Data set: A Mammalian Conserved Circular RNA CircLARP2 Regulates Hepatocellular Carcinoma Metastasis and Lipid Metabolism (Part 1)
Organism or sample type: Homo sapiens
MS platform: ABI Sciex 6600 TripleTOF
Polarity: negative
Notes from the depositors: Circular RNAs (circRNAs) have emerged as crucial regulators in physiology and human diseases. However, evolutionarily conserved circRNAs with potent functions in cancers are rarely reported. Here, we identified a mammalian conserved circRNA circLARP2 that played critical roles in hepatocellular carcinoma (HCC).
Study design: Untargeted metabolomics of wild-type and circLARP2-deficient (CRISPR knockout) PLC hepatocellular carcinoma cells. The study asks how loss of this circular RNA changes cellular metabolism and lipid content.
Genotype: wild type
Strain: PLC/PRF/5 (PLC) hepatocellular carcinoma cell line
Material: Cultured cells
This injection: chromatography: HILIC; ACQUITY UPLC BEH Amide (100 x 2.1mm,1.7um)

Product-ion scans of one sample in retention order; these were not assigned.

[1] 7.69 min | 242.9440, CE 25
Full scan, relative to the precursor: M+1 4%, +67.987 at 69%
174.9559 / 999; 146.9608 / 279

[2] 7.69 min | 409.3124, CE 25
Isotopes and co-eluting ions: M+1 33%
409.3126 / 999; 301.9031 / 5

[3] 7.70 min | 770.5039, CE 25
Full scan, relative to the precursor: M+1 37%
281.2482 / 999; 506.3259 / 529; 280.2393 / 216; 408.8821 / 214; 136.9707 / 183

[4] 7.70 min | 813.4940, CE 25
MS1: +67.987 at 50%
253.2188 / 999; 281.2499 / 839; 745.5097 / 450; 545.8964 / 126; 83.0065 / 96; 89.9110 / 92

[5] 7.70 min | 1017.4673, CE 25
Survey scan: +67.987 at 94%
236.9492 / 999; 304.9362 / 839; 328.9970 / 704; 575.2323 / 619; 164.8984 / 598; 501.7303 / 582; 813.2448 / 582; 105.0812 / 509; 135.1341 / 490

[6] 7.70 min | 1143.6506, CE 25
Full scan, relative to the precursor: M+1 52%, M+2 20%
1143.6508 / 999; 940.5755 / 19; 96.9594 / 16; 620.1688 / 12; 115.8979 / 11; 465.1069 / 10; 298.1613 / 10

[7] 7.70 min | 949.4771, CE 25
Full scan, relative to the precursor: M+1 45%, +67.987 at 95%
328.9969 / 999; 881.5197 / 282; 593.2346 / 211; 745.5065 / 151; 310.9867 / 122; 259.1745 / 111; 539.0455 / 109; 241.0122 / 109; 236.2996 / 93; 253.2172 / 91

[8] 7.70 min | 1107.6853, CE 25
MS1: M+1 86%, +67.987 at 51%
1061.6742 / 999; 534.2061 / 489; 112.9852 / 462; 539.8934 / 439; 162.1834 / 430; 343.7766 / 415

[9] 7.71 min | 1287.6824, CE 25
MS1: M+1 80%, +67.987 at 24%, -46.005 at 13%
290.0889 / 999; 1151.7146 / 630; 87.0080 / 487; 312.0712 / 301; 301.9491 / 146; 142.0518 / 142; 598.9999 / 139; 771.5362 / 113

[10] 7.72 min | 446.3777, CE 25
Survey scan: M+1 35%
446.3781 / 999; 174.9561 / 188; 242.9437 / 95; 301.9010 / 75; 197.0450 / 24; 101.0775 / 24; 329.9438 / 23; 379.7408 / 22

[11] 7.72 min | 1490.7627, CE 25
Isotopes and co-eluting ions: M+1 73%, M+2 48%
290.0876 / 999; 1199.9580 / 751; 909.4925 / 745; 99.8806 / 645

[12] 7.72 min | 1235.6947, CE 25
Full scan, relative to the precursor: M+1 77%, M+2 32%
306.0840 / 999; 328.0672 / 723; 290.0902 / 676; 1167.7090 / 612; 87.0082 / 529; 1189.6749 / 424; 167.9607 / 406; 310.3016 / 394; 158.0463 / 365; 346.0486 / 355; 309.1517 / 335; 1171.0013 / 331; 364.3858 / 318

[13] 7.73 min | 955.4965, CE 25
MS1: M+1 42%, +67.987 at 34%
819.5243 / 999; 281.2493 / 922; 327.2357 / 520; 283.2455 / 162; 152.9957 / 145; 112.9852 / 118; 837.6021 / 118; 180.9058 / 101; 341.6997 / 101; 502.0426 / 91; 145.0008 / 79

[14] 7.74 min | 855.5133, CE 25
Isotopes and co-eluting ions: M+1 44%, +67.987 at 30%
112.9849 / 999; 659.5148 / 93; 180.9726 / 77; 520.4882 / 30; 642.8439 / 29; 266.8399 / 28; 281.2114 / 25

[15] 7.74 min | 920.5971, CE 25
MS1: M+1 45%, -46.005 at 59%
874.5954 / 999; 161.0461 / 538; 179.0557 / 361; 143.0343 / 311; 89.0236 / 268; 101.0235 / 245; 694.5264 / 241; 585.0181 / 230; 86.9324 / 217; 833.1118 / 215; 290.0049 / 209; 405.7327 / 206; 553.2105 / 195; 81.9806 / 189

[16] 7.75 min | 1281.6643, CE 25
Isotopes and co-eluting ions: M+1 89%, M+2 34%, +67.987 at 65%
1189.6711 / 999; 690.6251 / 706; 289.8818 / 705; 669.0720 / 690; 1053.2968 / 690; 444.8587 / 677; 166.0510 / 636; 314.0792 / 571; 216.8984 / 547; 388.9858 / 538

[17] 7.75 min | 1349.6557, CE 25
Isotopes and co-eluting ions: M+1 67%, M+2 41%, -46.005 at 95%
432.4539 / 999; 78.5512 / 917; 162.3856 / 892; 508.5305 / 884; 83.8718 / 860

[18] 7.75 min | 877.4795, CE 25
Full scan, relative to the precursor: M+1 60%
819.5223 / 999; 281.2496 / 937; 327.2340 / 629; 216.0966 / 545; 239.0711 / 334; 82.8794 / 271; 136.8731 / 263; 161.9067 / 238

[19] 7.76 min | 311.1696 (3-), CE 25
174.9559 / 999; 311.1696 / 174; 242.9442 / 91; 267.0311 / 49; 146.9605 / 39; 223.0405 / 33; 241.0510 / 28

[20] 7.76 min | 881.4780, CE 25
241.0122 / 999; 279.2331 / 683; 303.2349 / 609; 281.2497 / 531; 152.9957 / 272; 577.2825 / 258; 301.2175 / 252; 253.2175 / 242; 415.2291 / 214; 223.0025 / 188; 78.9582 / 145; 579.2899 / 137; 417.2444 / 137; 337.3151 / 130; 745.4984 / 128; 354.0453 / 119

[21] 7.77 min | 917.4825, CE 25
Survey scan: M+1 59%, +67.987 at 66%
174.9559 / 999; 242.9433 / 112; 146.9605 / 103; 112.9850 / 31; 96.9590 / 26; 438.3578 / 24; 336.1999 / 24; 635.7122 / 22; 778.7297 / 22; 445.4436 / 22

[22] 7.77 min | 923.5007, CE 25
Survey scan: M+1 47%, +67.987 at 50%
112.9849 / 999; 180.9734 / 96; 248.9612 / 73; 328.2372 / 41; 327.2334 / 34; 230.1963 / 27; 734.9920 / 25; 863.5270 / 23; 254.0802 / 22; 501.9965 / 22; 232.9572 / 22; 273.2021 / 21

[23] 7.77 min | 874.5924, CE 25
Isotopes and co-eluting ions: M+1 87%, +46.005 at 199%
874.5939 / 999; 179.0556 / 725; 89.0235 / 577; 161.0447 / 529; 532.4787 / 523; 694.5288 / 471; 101.0234 / 418; 113.0238 / 405; 301.9024 / 340; 119.0342 / 249; 143.0339 / 237; 271.2296 / 219; 550.4823 / 198; 221.0655 / 179; 97.0287 / 153

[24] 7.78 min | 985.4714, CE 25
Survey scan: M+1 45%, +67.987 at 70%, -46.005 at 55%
174.9560 / 999; 242.9440 / 386; 146.9600 / 57; 301.9493 / 45; 144.9464 / 28

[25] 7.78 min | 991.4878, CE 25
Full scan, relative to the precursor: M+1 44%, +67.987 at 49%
112.9849 / 999; 248.9612 / 259; 180.9726 / 237; 298.0716 / 65; 217.9362 / 63; 270.8513 / 48; 538.5121 / 47; 248.2151 / 46; 183.9342 / 43

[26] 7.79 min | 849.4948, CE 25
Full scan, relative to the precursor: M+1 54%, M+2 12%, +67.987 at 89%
174.9559 / 999; 146.9608 / 274; 118.9660 / 32; 301.9022 / 28

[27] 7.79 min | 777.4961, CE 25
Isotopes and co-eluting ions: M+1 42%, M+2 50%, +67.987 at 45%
102.9561 / 999; 659.5223 / 117; 194.1485 / 61; 745.6772 / 53; 96.0596 / 47

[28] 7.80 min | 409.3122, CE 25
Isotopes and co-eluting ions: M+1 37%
409.3125 / 999; 220.0033 / 38; 99.0820 / 34; 118.0373 / 33

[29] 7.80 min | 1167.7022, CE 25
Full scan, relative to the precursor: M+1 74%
306.0838 / 999; 1167.7084 / 418; 87.0078 / 304; 158.0445 / 181; 859.0251 / 171; 758.6777 / 159; 110.9656 / 132; 169.0251 / 122

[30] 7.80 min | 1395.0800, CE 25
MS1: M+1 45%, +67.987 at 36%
659.5167 / 999; 660.5209 / 858; 168.0431 / 92; 78.9580 / 47; 301.9449 / 39; 720.5242 / 33; 281.2502 / 25; 290.9127 / 24; 680.1501 / 24; 312.9761 / 22; 402.6710 / 22
